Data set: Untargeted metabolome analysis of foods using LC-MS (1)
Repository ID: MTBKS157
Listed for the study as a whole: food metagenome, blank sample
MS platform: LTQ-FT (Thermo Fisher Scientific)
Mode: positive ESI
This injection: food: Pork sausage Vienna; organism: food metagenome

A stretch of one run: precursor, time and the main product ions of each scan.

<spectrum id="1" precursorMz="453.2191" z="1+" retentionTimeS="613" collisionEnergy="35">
<x>227.0939 228.0798 435.2813 209.9993 225.2257 155.9661</x>
<relInt>1000 356 105 81 53 35</relInt>
</spectrum>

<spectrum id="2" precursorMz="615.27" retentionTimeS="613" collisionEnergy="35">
<x>389.2630 371.2490 353.3155</x>
<relInt>1000 47 33</relInt>
</spectrum>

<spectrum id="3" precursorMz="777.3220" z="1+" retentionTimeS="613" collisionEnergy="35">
<x>551.3621 389.2615 730.8481</x>
<relInt>1000 50 36</relInt>
</spectrum>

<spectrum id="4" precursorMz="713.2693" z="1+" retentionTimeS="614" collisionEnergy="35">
<x>695.2892 677.2819 335.1980 305.1553 678.3440 696.3040 336.2728 306.1945 353.1667 659.2472</x>
<relInt>1000 991 602 430 291 242 98 58 32 30</relInt>
</spectrum>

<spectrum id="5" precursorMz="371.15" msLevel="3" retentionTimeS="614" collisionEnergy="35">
<x>305.2332 335.2097 353.1492 227.0729</x>
<relInt>1000 941 681 38</relInt>
</spectrum>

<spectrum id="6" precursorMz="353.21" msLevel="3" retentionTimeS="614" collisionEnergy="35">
<x>335.2879 305.2537 317.2835</x>
<relInt>1000 345 74</relInt>
</spectrum>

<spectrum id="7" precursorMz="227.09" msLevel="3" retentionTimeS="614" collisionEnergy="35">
<x>210.1130 209.2028 179.9698 137.8184 109.8680 155.9560</x>
<relInt>1000 372 195 106 74 67</relInt>
</spectrum>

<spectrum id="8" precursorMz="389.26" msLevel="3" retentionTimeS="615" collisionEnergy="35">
<x>371.2100 352.9905 335.2414 305.2531 227.0080 317.1921 353.6091</x>
<relInt>1000 762 541 501 92 80 44</relInt>
</spectrum>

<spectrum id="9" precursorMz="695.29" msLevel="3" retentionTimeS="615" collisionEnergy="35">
<x>677.3140 335.1728 305.1506 659.2198 533.4218 317.1034 497.1518 353.1199 210.1045</x>
<relInt>1000 877 835 85 69 51 44 40 37</relInt>
</spectrum>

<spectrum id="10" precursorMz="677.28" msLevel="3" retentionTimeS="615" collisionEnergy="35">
<x>335.2470 305.1551 659.2641 353.2254 497.4729 317.1440 515.1877 209.8990 479.2029</x>
<relInt>1000 530 213 70 53 41 41 36 33</relInt>
</spectrum>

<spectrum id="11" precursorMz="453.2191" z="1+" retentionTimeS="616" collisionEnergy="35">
<x>227.0866 228.1022 210.0446 435.3527</x>
<relInt>1000 561 70 39</relInt>
</spectrum>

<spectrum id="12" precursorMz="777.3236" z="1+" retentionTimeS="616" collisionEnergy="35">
<x>551.3600 522.1336 515.4672 305.2517</x>
<relInt>1000 106 51 40</relInt>
</spectrum>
